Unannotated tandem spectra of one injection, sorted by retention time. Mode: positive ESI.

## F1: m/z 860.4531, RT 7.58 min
  149.088   14
  180.047   17
  227.140   14
  229.133   14
  325.224   16
  355.194   14
  369.295   35
  387.228   22
  480.332   16
  482.291   15
  500.312   17
  510.204   21
  568.747   15
  573.298   14
  591.271   17
  742.336   20
  745.395   20
  756.707   14
  809.539   14
  819.068   16
  858.376   17
  860.461   100

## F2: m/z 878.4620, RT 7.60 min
  120.036   5
  223.177   5
  271.993   5
  294.098   6
  369.296   6
  385.203   13
  418.221   6
  432.279   5
  494.289   9
  503.268   5
  511.661   5
  513.309   6
  531.180   6
  531.487   5
  553.360   5
  631.329   7
  707.425   5
  823.786   5
  831.498   5
  861.504   5
  876.461   11
  878.469   100

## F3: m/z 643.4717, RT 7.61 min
  95.046   3
  119.095   4
  158.960   6
  216.095   3
  224.067   4
  297.182   3
  334.158   3
  361.020   3
  369.307   4
  374.131   3
  404.280   3
  431.272   3
  432.265   3
  470.261   3
  473.348   3
  509.943   3
  527.343   3
  541.328   3
  579.424   3
  583.282   3
  609.282   3
  643.473   100

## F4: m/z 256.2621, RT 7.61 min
  111.117   12
  121.071   7
  158.157   9
  162.974   7
  178.047   9
  178.983   16
  188.992   10
  195.129   9
  202.138   9
  209.056   11
  211.969   10
  213.918   7
  214.005   8
  215.078   7
  240.270   6
  256.264   100

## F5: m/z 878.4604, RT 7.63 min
  99.050   4
  160.108   3
  263.151   3
  281.104   3
  316.192   3
  369.294   4
  385.211   3
  386.210   4
  399.234   3
  491.135   4
  494.287   3
  512.304   3
  521.228   3
  529.694   3
  530.358   3
  554.268   3
  756.350   6
  756.405   4
  757.352   4
  875.500   3
  876.451   7
  878.462   100

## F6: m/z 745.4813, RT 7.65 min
  163.943   7
  226.771   9
  240.208   7
  295.184   7
  361.171   7
  369.299   11
  374.275   9
  377.213   7
  400.283   9
  469.336   22
  471.357   8
  487.348   12
  500.218   7
  573.202   8
  581.125   8
  584.315   8
  584.407   16
  587.370   8
  621.287   7
  664.904   7
  743.458   17
  745.488   100

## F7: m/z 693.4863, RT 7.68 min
  149.102   9
  165.131   8
  168.100   8
  181.133   10
  198.053   10
  201.104   8
  220.935   10
  309.882   8
  331.111   9
  369.300   12
  379.342   8
  454.728   10
  480.096   9
  540.361   8
  541.222   8
  551.246   9
  599.500   8
  683.440   9
  684.377   8
  691.011   9
  691.487   12
  693.490   100

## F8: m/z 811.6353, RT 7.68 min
  99.044   7
  135.929   7
  217.155   7
  257.918   8
  276.750   9
  292.163   8
  328.192   6
  354.688   7
  368.249   7
  369.296   31
  369.353   7
  370.297   10
  371.015   7
  465.333   100
  466.339   35
  469.355   7
  471.297   7
  476.249   8
  595.910   8
  625.292   7
  737.446   9
  809.452   9

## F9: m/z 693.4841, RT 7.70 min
  166.964   8
  212.082   7
  218.919   7
  269.128   8
  293.112   6
  298.108   7
  347.312   11
  349.232   9
  356.902   7
  358.253   7
  369.302   12
  424.887   7
  446.204   6
  510.185   8
  551.287   7
  577.203   7
  582.815   8
  591.825   7
  627.195   7
  676.801   7
  691.457   11
  693.491   100

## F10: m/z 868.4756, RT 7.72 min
  192.093   1
  263.100   2
  387.217   1
  389.144   1
  389.242   3
  390.250   2
  500.312   2
  502.321   4
  503.327   3
  617.287   1
  650.376   2
  726.352   2
  742.339   6
  744.354   1
  755.399   2
  811.465   2
  864.433   2
  865.448   3
  865.512   2
  866.130   1
  866.465   26
  868.481   100

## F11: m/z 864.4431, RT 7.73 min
  133.092   24
  144.064   19
  263.111   33
  369.295   24
  389.142   22
  448.220   22
  484.320   22
  503.334   25
  617.291   28
  648.374   28
  650.364   21
  685.320   22
  708.315   20
  708.743   19
  726.331   19
  742.335   44
  742.462   21
  745.379   20
  757.741   20
  811.458   20
  862.436   73
  864.442   100

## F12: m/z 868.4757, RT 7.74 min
  389.239   7
  482.292   6
  500.309   5
  618.308   4
  742.350   10
  865.438   5
  865.481   7
  866.464   83
  868.480   100

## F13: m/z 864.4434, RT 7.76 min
  138.051   22
  210.156   19
  219.131   21
  248.057   22
  248.970   21
  262.112   26
  288.918   20
  292.142   23
  343.233   19
  369.301   20
  389.238   50
  441.286   20
  502.320   22
  505.225   21
  617.288   30
  648.360   25
  680.349   19
  742.360   32
  743.342   27
  860.466   19
  862.445   76
  864.447   100

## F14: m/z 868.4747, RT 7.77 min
  369.301   4
  387.228   6
  389.244   7
  482.294   4
  500.306   3
  502.336   4
  742.358   3
  784.714   4
  864.451   6
  865.466   4
  866.466   83
  868.479   100

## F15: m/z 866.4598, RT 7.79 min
  330.174   3
  376.182   4
  387.224   5
  388.227   4
  389.140   4
  439.232   3
  439.314   4
  451.327   4
  482.304   3
  500.308   5
  501.303   3
  502.332   5
  518.221   4
  617.296   3
  735.630   3
  742.351   4
  744.325   4
  823.558   3
  855.486   3
  864.321   3
  864.458   15
  866.467   100

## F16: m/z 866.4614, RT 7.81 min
  72.011   3
  135.058   3
  380.133   3
  387.231   4
  418.697   3
  441.295   3
  477.040   3
  500.311   7
  502.319   5
  505.185   3
  618.301   3
  722.758   3
  742.340   6
  769.694   3
  807.471   3
  809.391   4
  809.448   3
  863.331   4
  863.404   3
  864.455   12
  864.556   4
  866.466   100

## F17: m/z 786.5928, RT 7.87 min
  369.297   100
  370.302   15
  371.302   7
  404.315   31
  405.318   12
  440.290   53
  441.288   17
  442.289   14
  443.296   6

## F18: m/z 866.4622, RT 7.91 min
  138.049   1
  387.222   3
  388.227   1
  404.312   2
  405.315   1
  406.320   1
  442.288   3
  443.291   3
  444.293   2
  482.303   1
  500.309   3
  501.307   1
  559.370   1
  617.289   1
  648.352   1
  719.454   1
  742.340   2
  743.347   1
  753.376   1
  863.529   1
  864.452   1
  866.467   100

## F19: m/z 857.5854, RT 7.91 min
  404.314   86
  405.316   29
  440.290   100
  441.293   22
  442.288   31
  443.290   7

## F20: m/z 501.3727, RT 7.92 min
  150.024   10
  192.993   11
  197.213   9
  277.140   12
  279.301   10
  301.182   10
  319.188   15
  336.288   10
  358.244   25
  376.251   12
  386.899   10
  390.131   12
  390.265   15
  391.271   10
  394.223   10
  414.074   12
  420.275   21
  441.712   18
  453.252   9
  466.278   49
  467.287   13
  501.371   100

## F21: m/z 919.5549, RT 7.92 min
  245.057   49
  342.109   54
  349.213   69
  355.107   47
  376.248   100
  382.184   49
  390.262   68
  404.311   62
  420.273   65
  431.147   45
  442.289   47
  452.130   48
  456.256   71
  500.275   69
  502.262   75
  533.272   46
  534.307   57
  573.268   48
  677.992   80
  776.473   48
  789.986   61
  919.561   65

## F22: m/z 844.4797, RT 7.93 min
  103.047   8
  114.089   10
  124.113   8
  142.085   23
  229.151   11
  282.147   8
  292.135   36
  310.143   16
  395.231   33
  396.230   8
  423.224   17
  424.226   8
  424.904   8
  436.279   8
  498.248   10
  595.312   14
  596.296   9
  744.437   12
  801.496   7
  816.485   36
  817.500   12
  844.484   100

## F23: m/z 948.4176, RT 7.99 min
  159.092   5
  250.760   5
  269.122   5
  337.198   5
  346.863   6
  403.688   5
  404.302   12
  404.332   15
  440.290   9
  452.266   5
  502.263   5
  512.836   5
  529.259   5
  544.978   6
  848.319   6
  867.548   6
  872.256   5
  888.433   6
  911.470   5
  930.405   9
  932.404   7
  948.424   100

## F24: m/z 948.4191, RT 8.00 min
  78.061   3
  189.156   3
  264.120   3
  300.215   3
  315.191   3
  404.317   5
  429.237   3
  440.294   6
  441.289   4
  442.288   4
  443.312   3
  573.093   3
  576.180   3
  673.293   3
  747.332   4
  837.765   3
  887.426   3
  889.528   3
  902.665   4
  916.389   4
  930.410   4
  948.425   100

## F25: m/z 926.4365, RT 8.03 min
  163.144   13
  247.174   11
  359.158   14
  360.154   10
  375.147   17
  377.173   11
  384.059   10
  440.292   28
  441.293   19
  508.270   12
  509.174   11
  565.963   12
  622.811   12
  663.364   19
  682.617   10
  795.310   12
  877.389   11
  908.434   25
  922.013   59
  923.011   25
  924.010   11
  926.445   100

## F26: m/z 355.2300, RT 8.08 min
  101.002   9
  149.129   9
  165.164   10
  220.931   10
  232.128   9
  240.915   9
  247.246   17
  249.115   9
  253.101   9
  265.252   38
  283.261   10
  284.696   10
  285.153   9
  292.183   10
  295.167   10
  322.173   9
  323.199   9
  324.363   11
  339.286   25
  339.328   9
  353.271   12
  355.231   100

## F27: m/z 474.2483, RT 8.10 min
  162.979   3
  165.123   2
  186.024   2
  205.000   2
  232.176   2
  246.186   2
  249.935   2
  306.110   2
  323.202   2
  361.111   2
  367.981   2
  407.717   2
  408.798   2
  418.285   2
  427.412   2
  438.274   38
  439.274   19
  440.272   11
  441.273   4
  450.815   2
  471.331   2
  474.250   100

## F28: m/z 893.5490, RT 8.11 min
  224.159   4
  383.291   9
  404.315   94
  405.316   21
  406.324   5
  423.283   8
  424.282   7
  438.273   21
  439.281   9
  440.290   100
  441.108   5
  441.290   41
  442.288   52
  443.287   14
  474.249   44
  475.256   10
  476.249   49
  477.252   19
  478.243   7
  664.408   9
  665.417   8
  733.463   10

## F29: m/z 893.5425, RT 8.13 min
  404.313   81
  405.317   26
  438.277   23
  439.278   6
  440.289   100
  441.293   22
  442.287   25
  443.290   6
  474.252   39
  475.255   19
  476.247   34
  477.249   7
  478.243   10
  733.454   5

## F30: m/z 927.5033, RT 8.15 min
  403.300   5
  438.272   45
  439.274   11
  440.272   19
  441.268   4
  474.250   100
  475.254   30
  476.249   73
  477.252   20
  478.246   14
  479.252   7
  923.016   6
  924.012   4
  925.583   5

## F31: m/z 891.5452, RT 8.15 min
  224.162   6
  264.117   5
  314.990   5
  385.858   6
  404.313   100
  405.313   12
  406.310   6
  423.276   9
  438.276   16
  439.281   8
  440.162   5
  440.287   51
  441.289   21
  442.286   32
  443.290   14
  471.202   5
  474.250   18
  475.255   13
  476.248   13
  477.257   6
  664.421   9
  733.458   5

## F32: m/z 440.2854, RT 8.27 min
  98.978   8
  107.080   7
  178.094   7
  182.092   8
  187.002   6
  212.984   9
  226.954   7
  279.165   6
  288.923   7
  299.223   7
  311.165   6
  321.209   10
  336.255   7
  374.026   6
  388.239   6
  402.924   10
  404.311   100
  405.315   33
  405.361   7
  437.785   7
  438.381   7
  440.290   40

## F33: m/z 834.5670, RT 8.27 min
  383.099   5
  383.312   100
  384.314   28
  402.302   8
  404.319   5
  438.275   28
  439.279   13
  440.269   14
  471.331   5
  474.250   26
  475.248   18
  476.248   17
  477.182   4
  477.259   5
  553.253   5
  582.349   4
  832.535   5

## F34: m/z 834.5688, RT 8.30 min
  226.945   11
  292.925   10
  363.292   10
  383.313   100
  384.318   59
  385.317   15
  402.302   13
  403.324   10
  438.274   37
  440.274   20
  441.265   15
  452.299   11
  474.249   38
  475.258   25
  476.245   18
  477.250   20
  478.247   17
  521.803   10
  554.863   10
  604.808   11
  703.802   10
  781.287   11

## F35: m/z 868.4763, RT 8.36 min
  144.090   6
  165.126   6
  204.152   6
  285.170   6
  303.164   6
  310.092   7
  310.885   6
  372.228   6
  389.230   6
  415.664   8
  418.884   6
  502.319   10
  520.523   8
  533.669   7
  647.235   6
  721.565   7
  727.340   6
  743.329   6
  864.464   10
  865.466   13
  866.467   9
  868.480   100

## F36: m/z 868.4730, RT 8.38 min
  128.950   12
  173.131   12
  224.129   11
  292.203   11
  310.282   11
  389.236   11
  425.394   11
  451.534   12
  467.296   11
  509.210   11
  540.305   13
  553.255   21
  745.845   11
  760.862   12
  782.846   14
  799.698   12
  813.263   13
  824.648   10
  849.169   10
  865.462   11
  866.466   21
  868.485   100

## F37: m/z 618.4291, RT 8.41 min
  251.066   3
  306.202   7
  319.218   4
  339.286   4
  347.238   3
  348.212   3
  403.308   3
  414.260   29
  415.266   12
  416.270   3
  446.280   5
  466.294   3
  470.778   3
  527.790   3
  586.405   27
  587.215   3
  587.402   4
  615.404   3
  615.465   3
  616.286   3
  616.404   5
  618.433   100

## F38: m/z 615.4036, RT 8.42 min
  164.110   9
  182.047   11
  241.181   9
  306.205   14
  344.181   8
  348.211   15
  367.107   10
  371.337   8
  386.272   17
  402.295   16
  414.259   100
  415.271   45
  442.260   8
  446.290   35
  447.285   10
  464.305   9
  469.255   8
  520.450   10
  584.883   11
  586.404   46
  587.417   38
  615.399   23

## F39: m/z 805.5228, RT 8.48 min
  161.139   5
  167.103   6
  225.056   5
  233.157   5
  298.228   5
  362.939   5
  383.297   9
  508.267   5
  524.817   5
  534.887   5
  561.313   6
  561.714   5
  625.316   6
  661.888   5
  694.225   5
  716.419   5
  717.805   6
  737.481   7
  771.410   5
  784.422   5
  802.485   5
  805.526   100

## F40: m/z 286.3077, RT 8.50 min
  106.067   4
  123.081   4
  131.081   4
  146.954   3
  157.045   4
  166.127   3
  180.982   3
  189.126   3
  193.007   4
  215.122   5
  220.941   8
  226.235   4
  236.139   4
  245.269   4
  246.146   4
  253.206   4
  268.298   6
  268.916   3
  275.704   5
  284.294   11
  284.330   3
  286.311   100

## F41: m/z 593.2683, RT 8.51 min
  138.093   8
  147.082   7
  194.937   8
  254.198   7
  262.825   7
  380.195   7
  433.743   7
  445.200   7
  452.126   9
  459.746   8
  492.238   13
  505.220   7
  505.256   7
  519.261   7
  533.011   8
  533.261   18
  534.261   11
  560.183   7
  570.247   9
  590.437   10
  591.388   10
  593.276   100

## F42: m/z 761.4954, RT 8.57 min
  109.095   4
  121.106   5
  158.964   4
  185.148   4
  186.146   4
  277.236   4
  341.196   4
  418.883   4
  428.869   4
  433.245   4
  466.534   4
  484.352   4
  492.250   4
  541.271   4
  559.151   5
  575.300   4
  622.353   4
  678.748   5
  679.744   4
  752.959   4
  759.500   5
  761.500   100

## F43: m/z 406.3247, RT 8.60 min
  122.063   7
  136.079   7
  157.100   7
  164.101   7
  165.110   6
  178.121   8
  200.960   7
  221.173   12
  222.181   6
  236.151   8
  243.113   7
  250.174   27
  339.233   8
  360.884   6
  364.766   6
  368.225   5
  373.184   7
  403.226   5
  403.348   7
  406.327   100

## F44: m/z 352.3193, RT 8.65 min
  128.066   6
  130.080   6
  160.131   6
  196.042   5
  199.985   6
  207.135   5
  239.238   6
  282.186   6
  292.033   7
  302.236   10
  310.215   6
  312.754   6
  340.260   6
  349.299   5
  350.178   5
  352.321   100

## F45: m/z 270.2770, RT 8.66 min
  95.085   6
  105.069   7
  110.024   5
  118.939   8
  127.937   6
  141.981   6
  156.104   6
  159.112   5
  201.163   5
  208.024   5
  212.149   14
  217.833   6
  229.211   6
  229.781   5
  248.136   6
  253.073   7
  268.185   4
  270.279   100

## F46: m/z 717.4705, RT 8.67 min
  216.101   4
  221.038   5
  241.197   4
  263.125   4
  315.177   4
  335.264   4
  363.213   4
  365.336   6
  393.133   5
  395.148   4
  406.332   13
  412.246   5
  414.200   5
  431.193   4
  574.786   4
  580.828   4
  632.364   5
  649.247   8
  670.360   5
  681.059   4
  715.052   6
  717.474   100

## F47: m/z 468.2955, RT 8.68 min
  142.076   7
  153.023   7
  175.989   9
  181.025   9
  297.198   7
  303.205   12
  322.241   7
  339.248   7
  349.277   7
  352.258   10
  360.257   17
  377.979   6
  378.261   9
  392.283   12
  393.286   9
  403.852   7
  409.358   7
  422.298   13
  440.317   7
  464.092   7
  466.530   100
  468.297   61

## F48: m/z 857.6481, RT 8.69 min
  114.088   7
  193.010   7
  198.134   7
  217.261   12
  341.215   8
  352.887   9
  366.181   8
  390.238   7
  406.329   100
  406.404   7
  407.333   15
  410.465   7
  440.272   7
  470.313   11
  471.309   8
  473.308   16
  474.319   15
  475.308   11
  475.832   7
  476.251   13
  477.309   8
  478.246   8

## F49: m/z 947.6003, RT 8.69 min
  348.235   5
  406.322   7
  407.325   5
  443.288   23
  444.294   6
  553.292   4
  558.346   19
  559.351   4
  562.243   5
  568.143   6
  691.430   5
  692.448   6
  719.433   100
  720.436   54
  721.443   14
  722.442   6
  750.437   6
  947.608   92

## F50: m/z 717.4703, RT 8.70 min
  133.979   8
  196.078   9
  226.950   10
  334.160   9
  335.143   9
  335.187   9
  339.291   11
  362.113   9
  362.981   10
  378.253   10
  406.332   15
  457.286   12
  486.229   10
  554.230   9
  565.750   9
  566.304   9
  587.113   9
  596.317   9
  698.474   9
  699.485   9
  708.732   9
  717.473   100

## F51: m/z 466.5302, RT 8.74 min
  133.096   7
  135.099   5
  168.062   6
  205.057   5
  241.905   6
  313.163   5
  340.734   6
  363.095   6
  366.334   6
  388.365   6
  392.278   6
  400.097   5
  406.333   6
  418.257   5
  422.286   6
  426.244   6
  432.344   8
  432.405   7
  436.171   6
  459.694   5
  463.804   7
  466.532   100

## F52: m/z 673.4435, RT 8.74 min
  44.964   7
  159.082   8
  226.960   9
  242.921   7
  297.253   8
  311.092   10
  313.226   7
  368.710   11
  406.324   10
  434.311   8
  458.304   9
  477.917   8
  479.141   7
  484.392   8
  509.115   8
  567.740   7
  593.070   8
  641.410   8
  651.363   8
  669.510   8
  670.957   9
  673.449   100

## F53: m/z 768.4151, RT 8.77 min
  116.070   10
  158.964   6
  192.142   6
  216.125   6
  226.949   10
  288.919   10
  324.228   5
  326.245   15
  350.181   6
  352.321   6
  383.279   6
  383.317   7
  388.201   7
  406.331   8
  407.212   6
  521.274   11
  682.418   8
  750.407   100
  751.410   47
  752.405   55
  753.412   16
  768.422   52

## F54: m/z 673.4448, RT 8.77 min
  120.076   4
  186.157   4
  215.168   4
  226.952   6
  273.054   3
  288.943   3
  289.156   4
  293.239   3
  298.163   3
  385.925   3
  406.328   6
  407.335   6
  446.204   3
  469.273   3
  504.514   5
  515.320   4
  524.316   3
  609.315   3
  628.352   3
  669.417   4
  670.411   5
  673.447   100

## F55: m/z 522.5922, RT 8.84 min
  118.072   10
  160.113   8
  205.109   9
  223.102   7
  225.131   11
  236.239   9
  267.127   9
  268.286   11
  269.193   9
  270.312   10
  278.145   9
  343.137   8
  362.849   8
  366.162   10
  440.730   11
  442.298   9
  459.289   12
  471.262   9
  480.841   9
  502.459   8
  520.309   9
  522.596   100

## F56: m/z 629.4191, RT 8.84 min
  194.082   6
  197.071   7
  220.934   7
  221.133   6
  227.070   6
  249.155   7
  287.149   6
  292.967   7
  306.235   6
  327.136   6
  340.851   6
  411.144   6
  424.899   11
  468.535   7
  473.256   6
  534.362   7
  541.721   7
  545.879   7
  560.871   7
  569.748   6
  585.393   8
  629.424   100

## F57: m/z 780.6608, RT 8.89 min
  397.330   100
  398.333   18
  399.336   5
  406.328   18
  407.325   5

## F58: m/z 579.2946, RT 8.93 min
  123.103   8
  146.065   10
  263.157   10
  276.111   11
  289.244   8
  294.945   10
  309.875   8
  433.242   10
  433.287   10
  439.511   8
  448.275   10
  455.233   9
  461.279   8
  472.832   9
  491.263   12
  492.250   13
  493.268   10
  497.489   9
  539.223   10
  576.455   10
  577.462   19
  579.298   100

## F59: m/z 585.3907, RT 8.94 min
  212.129   8
  221.106   9
  226.952   6
  243.120   8
  244.158   9
  335.213   6
  375.429   7
  381.290   7
  386.027   10
  436.229   7
  448.018   6
  484.357   7
  486.177   7
  489.258   12
  502.143   10
  564.289   9
  567.371   8
  569.625   8
  570.495   7
  571.389   7
  583.027   11
  585.395   100

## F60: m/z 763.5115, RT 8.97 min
  158.962   9
  172.827   8
  181.060   9
  207.117   8
  218.083   10
  226.954   10
  288.926   16
  393.176   8
  406.328   100
  407.329   18
  408.325   17
  427.210   8
  467.231   9
  558.851   8
  560.876   8
  574.213   8
  626.477   8
  697.481   9
  702.452   8
  750.412   19
  756.805   9
  763.514   21

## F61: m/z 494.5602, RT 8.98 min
  147.075   7
  161.142   7
  226.951   14
  242.289   8
  270.311   6
  271.264   9
  288.920   6
  290.932   7
  356.903   10
  364.165   6
  381.138   8
  381.294   17
  382.303   16
  424.353   11
  424.889   7
  447.293   8
  456.002   7
  457.120   8
  466.736   7
  479.361   8
  480.261   7
  494.563   100

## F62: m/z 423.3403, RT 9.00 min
  109.106   8
  153.011   10
  212.889   7
  220.945   9
  224.052   6
  265.082   6
  287.980   9
  288.926   6
  289.932   9
  294.187   8
  301.247   8
  308.905   8
  313.209   10
  336.226   6
  344.873   9
  353.859   8
  353.942   7
  367.184   7
  406.357   8
  409.362   6
  413.241   8
  423.343   100

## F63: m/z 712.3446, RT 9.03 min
  473.232   11
  487.249   5
  515.241   6
  526.262   5
  618.321   30
  619.329   21
  620.331   7
  634.317   46
  635.324   17
  636.328   5
  662.312   9
  663.313   12
  694.339   100
  695.342   65
  696.345   12
  712.351   18

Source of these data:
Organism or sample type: Cyanobacteria
Acquired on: maXis
Study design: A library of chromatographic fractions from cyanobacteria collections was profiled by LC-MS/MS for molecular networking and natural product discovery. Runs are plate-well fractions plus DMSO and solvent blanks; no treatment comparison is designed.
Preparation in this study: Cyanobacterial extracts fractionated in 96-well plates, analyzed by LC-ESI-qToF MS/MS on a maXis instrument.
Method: LC-ESI-qToF MS/MS, maXis
Title: Cyanobacteria
Accession: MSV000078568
